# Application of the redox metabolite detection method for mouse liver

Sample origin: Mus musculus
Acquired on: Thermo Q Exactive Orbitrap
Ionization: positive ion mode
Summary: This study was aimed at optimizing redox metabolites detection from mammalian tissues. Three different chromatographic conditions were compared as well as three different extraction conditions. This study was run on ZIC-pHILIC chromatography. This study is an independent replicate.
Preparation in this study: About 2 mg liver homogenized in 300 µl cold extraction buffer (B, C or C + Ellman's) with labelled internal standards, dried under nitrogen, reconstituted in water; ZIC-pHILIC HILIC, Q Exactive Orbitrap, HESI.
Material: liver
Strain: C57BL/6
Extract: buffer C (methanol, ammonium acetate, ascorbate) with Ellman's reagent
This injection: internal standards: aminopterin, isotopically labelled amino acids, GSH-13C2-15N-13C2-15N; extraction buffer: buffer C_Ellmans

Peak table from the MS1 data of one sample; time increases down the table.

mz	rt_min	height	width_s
171.959	14.35	2.9e4	17
157.029	14.37	2.2e4	11
342.139	14.40	1.4e5	6
138.074	14.40	5.7e4	33
482.405	14.40	3.9e4	71
109.101	14.40	2.8e4	29
293.174	14.40	2.6e4	15
539.163	14.40	2.6e4	17
230.140	14.40	2.2e4	12
208.118	14.43	8.4e4	6
358.980	14.43	2.6e4	36
256.983	14.43	2.5e4	14
336.311	14.43	2.4e4	26
415.042	14.45	2.8e4	69
708.488	14.45	2.6e4	29
166.098	14.45	2.5e4	21
87.044	14.45	2.3e4	36
934.635	14.45	2.3e4	11
465.377	14.50	2.7e4	72
759.220	14.50	2.2e4	112
342.139	14.53	2.1e5	6
255.097	14.53	1.2e5	41
191.128	14.53	2.3e4	41
139.018	14.55	1.6e5	39
793.543	14.55	4.3e4	8
188.129	14.55	2.9e4	98
550.217	14.58	2.3e4	68
203.007	14.58	2.2e4	14
118.065	14.58	2.2e4	11
171.959	14.60	2.9e4	199
311.945	14.60	2.5e4	23
274.910	14.63	4.5e4	107
476.394	14.63	3.9e4	57
570.457	14.63	2.7e4	51
116.002	14.63	2.3e4	181
238.898	14.63	2.3e4	44
208.118	14.65	2.2e5	6
204.123	14.65	2.2e5	6
162.113	14.65	1.9e5	6
414.006	14.65	1.6e5	9
364.121	14.65	1.6e5	9
147.077	14.65	1.2e5	6
104.107	14.65	1.1e5	8
258.110	14.65	8.1e4	9
309.129	14.65	7.9e4	14
132.077	14.65	7.6e4	11
268.104	14.65	5.7e4	14
348.070	14.65	5.6e4	11
137.046	14.65	5.1e4	9
98.984	14.65	4.9e4	83
239.932	14.65	3.9e4	44
163.079	14.65	3.8e4	29
203.053	14.65	3.3e4	15
90.055	14.65	2.8e4	89
166.086	14.65	2.6e4	112
251.070	14.65	2.6e4	67
146.081	14.65	2.6e4	36
161.092	14.65	2.2e4	14
84.044	14.65	2.2e4	15
144.102	14.68	5.0e4	9
237.170	14.68	2.5e4	53
111.055	14.68	2.4e4	45
122.096	14.70	2.6e4	29
526.431	14.73	3.4e4	130
140.107	14.73	2.2e4	21
153.128	14.73	2.1e4	42
157.086	14.75	2.1e4	38
184.124	14.78	7.7e4	26
176.116	14.78	3.5e4	24
222.113	14.78	3.0e4	170
184.130	14.78	2.7e4	12
203.223	14.78	2.2e4	36
82.014	14.80	3.6e4	192
100.024	14.83	2.3e4	35
189.149	14.83	2.3e4	53
685.202	14.85	2.8e4	103
131.086	14.85	2.3e4	41
185.092	14.88	3.2e4	113
317.149	14.88	2.8e4	11
244.933	14.88	2.6e4	110
166.098	14.88	2.4e4	158
157.029	14.88	2.3e4	44
256.983	14.90	2.7e4	27
217.107	14.90	2.4e4	30
220.925	14.93	2.9e4	51
195.974	14.93	2.7e4	169
239.128	14.93	2.6e4	26
114.055	14.93	2.5e4	75
75.094	14.95	2.2e4	18
220.920	14.98	2.7e4	136
197.154	14.98	2.7e4	133
342.139	15.00	9.6e4	12
162.113	15.00	6.2e4	14
132.077	15.00	4.0e4	21
115.075	15.00	3.0e4	344
96.044	15.03	2.3e4	23
437.345	15.03	2.2e4	21
125.038	15.08	2.9e4	42
217.107	15.08	2.8e4	23
139.018	15.13	1.6e5	41
364.121	15.13	4.6e4	23
252.163	15.13	4.6e4	15
238.180	15.13	2.7e4	199
136.950	15.15	1.4e5	409
124.041	15.15	2.6e4	98
84.044	15.15	2.3e4	42
100.039	15.15	2.3e4	17
302.868	15.18	2.3e4	26
218.896	15.23	3.1e4	128
156.991	15.23	2.2e4	33
261.121	15.30	2.5e4	32
374.857	15.30	2.3e4	24
164.136	15.30	2.2e4	217
214.180	15.33	3.2e4	230
88.112	15.33	2.4e4	24
189.135	15.36	6.5e4	23
159.157	15.38	2.2e4	11
360.362	15.41	2.4e4	23
111.055	15.41	2.3e4	97
332.999	15.43	3.0e4	349
408.272	15.48	2.5e4	104
237.170	15.48	2.5e4	60
163.079	15.48	2.4e4	23
239.128	15.48	2.2e4	17
612.181	15.51	2.9e4	136
153.128	15.51	2.6e4	297
314.147	15.51	2.3e4	71
100.039	15.53	2.3e4	35
238.898	15.53	2.2e4	17
260.912	15.56	3.3e4	95
190.050	15.58	3.7e4	108
173.117	15.58	3.0e4	50
230.175	15.58	2.2e4	38
394.352	15.63	2.4e4	24
154.134	15.63	2.3e4	30
197.009	15.66	3.7e4	149
362.210	15.66	2.2e4	17
98.984	15.68	4.4e4	20
126.091	15.68	2.7e4	35
125.038	15.68	2.6e4	26
156.102	15.71	2.5e4	14
336.310	15.71	2.2e4	20
96.957	15.73	7.3e4	388
229.235	15.73	3.1e4	94
230.140	15.73	2.5e4	35
98.984	15.76	4.4e4	8
413.884	15.76	2.4e4	50
139.018	15.78	1.7e5	17
236.897	15.78	5.3e4	198
96.044	15.78	2.3e4	66
157.086	15.81	2.3e4	39
113.107	15.83	1.6e5	59
211.952	15.83	2.8e4	220
177.112	15.83	2.5e4	6
437.345	15.86	2.2e4	33
131.086	15.86	2.2e4	35
166.086	15.93	2.3e4	91
203.223	15.93	2.2e4	47
342.139	15.96	1.0e5	9
202.069	15.96	9.1e4	8
204.123	15.96	9.0e4	8
208.118	15.96	7.1e4	8
348.070	15.96	3.2e4	21
124.076	15.96	2.3e4	44
146.081	15.96	2.2e4	41
104.107	15.98	6.8e4	24
182.009	15.98	2.2e4	21
304.937	16.01	3.2e4	115
151.075	16.01	2.2e4	91
161.092	16.03	2.1e4	47
414.006	16.08	9.7e4	6
438.841	16.08	2.6e4	45
535.265	16.08	2.5e4	109
222.206	16.08	2.2e4	15
139.018	16.11	1.4e5	26
342.139	16.11	1.4e5	8
162.113	16.11	8.9e4	11
468.389	16.11	2.4e4	36
193.123	16.16	2.4e4	45
444.332	16.18	2.4e4	86
98.984	16.21	3.9e4	24
162.100	16.21	2.2e4	17
414.006	16.26	8.9e4	6
247.227	16.29	2.3e4	39
159.065	16.31	2.4e4	77
240.096	16.39	2.2e4	29
98.984	16.41	4.4e4	48
239.128	16.44	2.4e4	63
215.974	16.44	2.2e4	36
204.087	16.46	2.5e4	54
212.986	16.49	2.6e4	152
139.050	16.51	5.8e4	143
261.946	16.51	2.2e4	30
278.269	16.54	2.7e4	95
413.884	16.54	2.3e4	68
418.893	16.54	2.2e4	15
217.107	16.56	2.8e4	106
133.101	16.56	2.1e4	18
342.139	16.59	1.3e5	11
162.113	16.59	8.6e4	8
120.102	16.59	7.1e4	158
156.150	16.59	2.3e4	21
127.087	16.59	2.2e4	116
708.488	16.59	2.2e4	32
340.267	16.61	4.9e4	267
74.099	16.61	2.9e4	11
139.018	16.64	1.4e5	6
251.070	16.64	2.6e4	86
183.138	16.64	2.3e4	130
100.024	16.66	2.7e4	164
405.300	16.66	2.3e4	32
126.055	16.71	8.6e4	44
244.191	16.71	3.1e4	121
139.018	16.74	1.6e5	12
136.076	16.74	2.7e4	103
462.925	16.76	2.6e4	33
148.061	16.76	2.6e4	32
74.099	16.79	3.0e4	17
125.038	16.81	2.4e4	14
137.096	16.81	2.2e4	50
189.149	16.86	2.3e4	21
237.170	16.86	2.2e4	125
140.107	16.94	2.4e4	80
125.038	16.94	2.2e4	24
440.943	16.96	5.7e4	30
251.978	16.96	2.6e4	131
230.175	16.99	2.2e4	149
74.099	17.01	2.9e4	18
227.201	17.06	2.4e4	23
550.218	17.12	2.4e4	47
257.968	17.17	5.3e4	154
225.196	17.17	2.8e4	225
84.044	17.17	2.3e4	35
126.055	17.19	7.1e4	32
139.018	17.22	1.7e5	30
251.047	17.22	2.6e4	122
452.880	17.22	2.5e4	169
218.984	17.22	2.3e4	11
375.925	17.24	2.8e4	29
123.080	17.24	2.7e4	358
418.893	17.24	2.2e4	48
311.945	17.27	4.0e4	130
157.086	17.34	2.4e4	84
256.983	17.37	3.7e4	213
195.975	17.42	2.6e4	77
300.897	17.42	2.2e4	17
239.128	17.44	2.2e4	75
170.925	17.47	2.8e4	59
116.053	17.49	2.5e4	18
113.071	17.49	2.2e4	36
131.086	17.49	2.1e4	107
98.984	17.52	3.5e4	21
154.134	17.52	2.6e4	14
460.269	17.52	2.3e4	9
226.097	17.52	2.1e4	48
139.018	17.54	1.3e5	17
201.160	17.54	2.1e4	12
161.092	17.57	3.1e4	113
166.086	17.57	2.4e4	14
126.055	17.64	7.4e4	17
188.129	17.64	2.5e4	172
234.149	17.64	2.3e4	24
317.149	17.64	2.1e4	32
445.120	17.67	2.6e4	101
89.107	17.67	2.6e4	45
244.191	17.67	2.4e4	91
139.018	17.69	1.1e5	9
156.102	17.69	2.5e4	66
212.986	17.72	2.1e4	62
222.965	17.77	2.4e4	33
181.939	17.82	4.0e4	30
146.081	17.84	2.5e4	45
173.117	17.87	2.5e4	74
280.983	17.89	4.5e4	155
215.974	17.89	2.9e4	74
273.960	17.92	8.6e4	186
157.029	17.92	2.5e4	69
346.982	17.94	3.6e4	74
221.017	17.94	3.5e4	172
352.921	17.94	3.1e4	81
351.937	17.97	7.7e4	161
300.923	17.97	3.0e4	77
108.044	17.97	2.6e4	140
139.018	18.00	1.4e5	50
212.165	18.00	2.2e4	133
413.884	18.00	2.2e4	62
198.001	18.02	1.6e5	217
197.017	18.02	1.4e5	192
277.180	18.02	2.1e4	23
414.006	18.07	4.3e4	18
250.994	18.07	2.5e4	154
129.091	18.07	2.2e4	54
274.994	18.12	8.9e4	189
98.984	18.12	3.5e4	21
155.990	18.15	2.6e4	89
125.038	18.15	2.4e4	27
317.149	18.20	2.2e4	47
197.154	18.22	2.7e4	36
140.107	18.22	2.2e4	59
375.937	18.25	5.2e4	180
412.850	18.25	2.4e4	42
222.206	18.25	2.4e4	27
74.098	18.27	4.4e4	32
335.907	18.27	2.4e4	160
84.044	18.27	2.2e4	36
179.990	18.30	2.4e4	152
100.039	18.30	2.2e4	62
126.055	18.32	5.5e4	6
164.107	18.32	2.4e4	71
274.944	18.35	8.7e4	189
448.290	18.35	2.2e4	41
126.055	18.45	6.5e4	6
185.165	18.45	2.4e4	160
166.098	18.45	2.3e4	81
156.102	18.47	2.4e4	56
214.180	18.47	2.3e4	60
126.091	18.50	2.3e4	133
218.895	18.50	2.3e4	42
79.021	18.50	2.2e4	54
200.201	18.50	2.2e4	21
685.202	18.52	2.8e4	187
226.097	18.52	2.4e4	60
322.879	18.52	2.2e4	18
334.873	18.55	3.0e4	53
196.967	18.57	4.5e4	110
165.087	18.57	2.8e4	42
277.179	18.57	2.6e4	11
488.358	18.57	2.2e4	84
374.903	18.60	1.2e5	222
297.960	18.60	1.0e5	213
106.086	18.60	2.6e4	160
223.096	18.60	2.4e4	273
535.265	18.60	2.4e4	146
219.983	18.62	7.4e4	178
375.902	18.62	3.0e4	173
96.044	18.62	2.4e4	161
174.001	18.65	6.7e4	143
98.984	18.65	3.8e4	36
122.096	18.65	2.7e4	269
580.322	18.67	3.4e4	36
180.102	18.70	2.4e4	57
233.968	18.72	6.7e4	167
612.181	18.72	2.4e4	48
360.864	18.72	2.2e4	18
102.013	18.77	3.9e4	131
74.099	18.77	2.2e4	17
172.097	18.80	3.0e4	294
164.136	18.80	2.5e4	69
152.071	18.83	2.3e4	50
126.055	18.85	7.7e4	9
438.841	18.85	3.6e4	84
251.070	18.88	2.8e4	78
156.150	18.88	2.6e4	80
418.893	18.88	2.3e4	88
260.912	18.88	2.2e4	121
139.050	18.93	5.6e4	6
98.984	18.95	3.5e4	15
300.897	18.95	3.2e4	32
127.112	18.95	2.8e4	320
131.086	18.98	2.7e4	78
195.983	18.98	2.5e4	78
422.864	19.00	3.9e4	45
215.164	19.00	2.5e4	216
298.922	19.00	2.2e4	56
296.926	19.03	1.8e5	166
139.050	19.03	4.8e4	12
251.047	19.03	2.4e4	33
278.928	19.05	2.6e4	30
340.916	19.05	2.4e4	75
90.055	19.05	2.2e4	36
214.940	19.08	3.3e4	84
400.856	19.10	3.6e4	56
338.894	19.10	2.6e4	18
173.117	19.10	2.5e4	26
297.925	19.13	2.4e4	42
117.102	19.13	2.2e4	139
218.949	19.15	1.4e5	71
362.898	19.15	8.5e4	60
186.912	19.15	3.0e4	18
234.181	19.15	2.4e4	60
186.944	19.18	9.0e4	83
322.879	19.18	4.3e4	17
280.911	19.18	2.8e4	57
280.923	19.18	2.5e4	14
74.098	19.18	2.3e4	8
184.920	19.18	2.3e4	32
140.972	19.20	1.7e5	74
242.914	19.20	1.0e5	29
139.050	19.20	5.2e4	9
366.869	19.20	2.7e4	26
114.055	19.20	2.7e4	139
159.065	19.20	2.3e4	170
239.128	19.20	2.3e4	65
180.964	19.23	1.6e5	57
268.893	19.23	1.2e5	39
374.857	19.23	1.0e5	27
284.920	19.23	4.4e4	24
348.878	19.23	3.0e4	41
202.934	19.23	2.8e4	15
457.158	19.23	2.8e4	145
